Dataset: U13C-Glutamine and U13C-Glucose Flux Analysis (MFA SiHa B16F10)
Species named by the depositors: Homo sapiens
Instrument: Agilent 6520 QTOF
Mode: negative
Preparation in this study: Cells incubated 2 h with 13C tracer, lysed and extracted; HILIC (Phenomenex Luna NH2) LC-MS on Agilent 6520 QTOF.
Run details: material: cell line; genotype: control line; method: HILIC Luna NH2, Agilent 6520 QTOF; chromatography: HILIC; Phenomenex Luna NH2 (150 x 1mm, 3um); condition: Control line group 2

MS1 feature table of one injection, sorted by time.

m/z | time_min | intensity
419.174 | 2.43 | 1.0e3
389.305 | 2.45 | 3.1e3
405.301 | 2.45 | 3.0e3
475.227 | 2.45 | 1.6e3
681.538 | 2.45 | 1.3e3
254.905 | 2.45 | 1.1e3
682.571 | 2.45 | 1.0e3
473.378 | 2.47 | 2.0e3
666.638 | 2.47 | 1.4e3
692.653 | 2.47 | 1.2e3
433.136 | 2.47 | 1.1e3
705.560 | 2.47 | 1.1e3
477.353 | 2.48 | 2.1e3
715.596 | 2.48 | 2.1e3
329.287 | 2.48 | 1.9e3
388.815 | 2.48 | 1.5e3
479.356 | 2.48 | 1.1e3
199.092 | 2.50 | 1.4e3
176.928 | 2.50 | 1.1e3
297.047 | 2.52 | 3.4e3
617.479 | 2.52 | 2.7e3
479.176 | 2.52 | 2.5e3
91.023 | 2.52 | 2.5e3
533.391 | 2.52 | 2.2e3
225.026 | 2.52 | 1.9e3
281.248 | 2.52 | 1.8e3
534.391 | 2.52 | 1.3e3
281.105 | 2.52 | 1.3e3
673.253 | 2.52 | 1.2e3
587.322 | 2.52 | 1.2e3
185.074 | 2.52 | 9.9e2
646.607 | 2.52 | 9.5e2
292.889 | 2.53 | 3.5e3
224.028 | 2.53 | 3.1e3
997.015 | 2.53 | 2.9e3
359.120 | 2.53 | 2.3e3
473.384 | 2.53 | 2.0e3
120.039 | 2.53 | 1.7e3
727.993 | 2.53 | 1.5e3
247.046 | 2.53 | 1.3e3
635.207 | 2.53 | 1.3e3
149.049 | 2.53 | 1.2e3
940.000 | 2.53 | 1.1e3
259.110 | 2.53 | 1.1e3
220.055 | 2.53 | 1.1e3
670.597 | 2.53 | 1.1e3
211.128 | 2.55 | 2.2e3
125.035 | 2.55 | 1.9e3
217.035 | 2.55 | 1.8e3
611.359 | 2.55 | 1.5e3
310.901 | 2.55 | 1.5e3
606.618 | 2.55 | 1.2e3
253.021 | 2.55 | 1.1e3
121.036 | 2.55 | 1.1e3
668.610 | 2.55 | 1.1e3
151.059 | 2.55 | 1.1e3
212.079 | 2.57 | 2.3e3
367.243 | 2.57 | 1.8e3
352.855 | 2.57 | 1.8e3
386.818 | 2.57 | 1.5e3
354.853 | 2.57 | 1.2e3
553.192 | 2.57 | 1.0e3
209.070 | 2.57 | 9.8e2
409.241 | 2.58 | 2.0e3
171.138 | 2.58 | 1.1e3
236.176 | 2.58 | 1.1e3
213.077 | 2.58 | 9.6e2
967.999 | 2.60 | 2.7e3
958.973 | 2.60 | 1.4e3
290.063 | 2.60 | 1.2e3
519.111 | 2.60 | 9.9e2
637.205 | 2.60 | 9.5e2
264.159 | 2.62 | 2.3e3
564.361 | 2.62 | 1.2e3
492.344 | 2.63 | 2.7e3
580.360 | 2.63 | 2.4e3
557.348 | 2.63 | 2.2e3
556.332 | 2.63 | 1.7e3
134.047 | 2.63 | 1.3e3
293.055 | 2.65 | 2.8e3
566.376 | 2.65 | 2.3e3
997.007 | 2.65 | 2.2e3
584.364 | 2.65 | 1.6e3
568.365 | 2.65 | 1.3e3
295.052 | 2.65 | 1.2e3
567.372 | 2.65 | 9.9e2
582.371 | 2.67 | 3.1e3
583.373 | 2.67 | 2.2e3
418.073 | 2.67 | 1.4e3
538.350 | 2.68 | 1.8e3
435.084 | 2.70 | 1.8e3
295.043 | 2.70 | 1.4e3
585.367 | 2.70 | 1.0e3
451.152 | 2.72 | 9.8e2
325.029 | 2.73 | 1.5e3
994.937 | 2.73 | 1.3e3
194.079 | 2.73 | 1.0e3
156.945 | 2.75 | 1.3e3
283.043 | 2.77 | 2.0e3
281.054 | 2.78 | 3.0e3
326.031 | 2.78 | 1.7e3
336.897 | 2.78 | 1.4e3
199.094 | 2.80 | 1.1e3
208.934 | 2.82 | 9.8e2
361.007 | 2.85 | 1.8e3
245.077 | 2.87 | 3.3e3
290.058 | 2.87 | 1.1e3
171.137 | 2.87 | 9.7e2
208.070 | 2.90 | 1.8e3
247.044 | 2.90 | 1.8e3
489.278 | 2.90 | 1.2e3
275.108 | 2.90 | 1.0e3
258.922 | 2.92 | 1.5e3
474.281 | 2.92 | 1.3e3
842.507 | 2.93 | 1.2e3
112.051 | 2.93 | 1.2e3
283.038 | 2.95 | 2.5e3
335.225 | 2.95 | 2.1e3
433.138 | 2.97 | 1.7e3
321.209 | 2.98 | 2.8e3
843.515 | 2.98 | 2.0e3
841.508 | 2.98 | 2.0e3
588.438 | 2.98 | 1.5e3
351.218 | 2.98 | 1.5e3
285.044 | 2.98 | 1.5e3
395.248 | 2.98 | 1.3e3
209.070 | 2.98 | 1.0e3
256.236 | 2.98 | 1.0e3
422.325 | 2.98 | 9.6e2
199.091 | 3.00 | 1.4e3
745.548 | 3.00 | 9.7e2
791.489 | 3.02 | 1.2e3
337.205 | 3.03 | 2.2e3
288.056 | 3.03 | 1.5e3
423.244 | 3.03 | 1.3e3
614.454 | 3.05 | 2.9e3
817.504 | 3.05 | 2.0e3
425.259 | 3.05 | 1.1e3
263.097 | 3.07 | 2.1e3
351.222 | 3.07 | 1.2e3
225.072 | 3.07 | 1.1e3
845.529 | 3.08 | 1.7e3
250.145 | 3.08 | 1.6e3
774.570 | 3.08 | 1.5e3
796.521 | 3.08 | 1.4e3
177.039 | 3.08 | 1.3e3
380.161 | 3.10 | 2.4e3
463.292 | 3.10 | 2.0e3
367.218 | 3.10 | 1.8e3
281.108 | 3.10 | 1.3e3
794.509 | 3.10 | 1.1e3
353.201 | 3.12 | 2.6e3
397.225 | 3.12 | 1.2e3
500.277 | 3.13 | 3.3e3
685.526 | 3.13 | 1.5e3
527.292 | 3.13 | 1.0e3
662.843 | 3.13 | 9.5e2
217.034 | 3.15 | 3.1e3
309.173 | 3.15 | 2.6e3
323.188 | 3.15 | 2.0e3
793.503 | 3.15 | 1.6e3
524.277 | 3.15 | 1.5e3
526.294 | 3.15 | 1.2e3
179.056 | 3.15 | 1.0e3
411.241 | 3.15 | 1.0e3
259.115 | 3.15 | 9.5e2
762.556 | 3.17 | 2.9e3
795.520 | 3.17 | 1.8e3
660.844 | 3.17 | 1.3e3
602.450 | 3.17 | 1.3e3
746.549 | 3.17 | 1.3e3
616.459 | 3.17 | 9.6e2
348.133 | 3.17 | 9.5e2
436.282 | 3.18 | 3.0e3
267.146 | 3.18 | 2.4e3
826.544 | 3.18 | 1.6e3
281.104 | 3.18 | 1.5e3
501.281 | 3.18 | 1.2e3
839.550 | 3.20 | 1.4e3
462.301 | 3.20 | 1.3e3
325.031 | 3.20 | 1.1e3
824.542 | 3.22 | 1.9e3
480.307 | 3.23 | 3.0e3
825.540 | 3.23 | 2.6e3
478.298 | 3.23 | 2.3e3
481.302 | 3.23 | 1.7e3
836.546 | 3.23 | 1.1e3
305.007 | 3.23 | 1.0e3
183.012 | 3.25 | 1.6e3
251.129 | 3.25 | 1.2e3
225.068 | 3.25 | 1.1e3
290.058 | 3.25 | 1.0e3
174.057 | 3.25 | 9.6e2
749.555 | 3.27 | 3.0e3
152.001 | 3.27 | 1.9e3
366.107 | 3.27 | 1.3e3
452.275 | 3.27 | 1.1e3
290.063 | 3.27 | 1.0e3
283.032 | 3.28 | 2.6e3
481.309 | 3.28 | 1.9e3
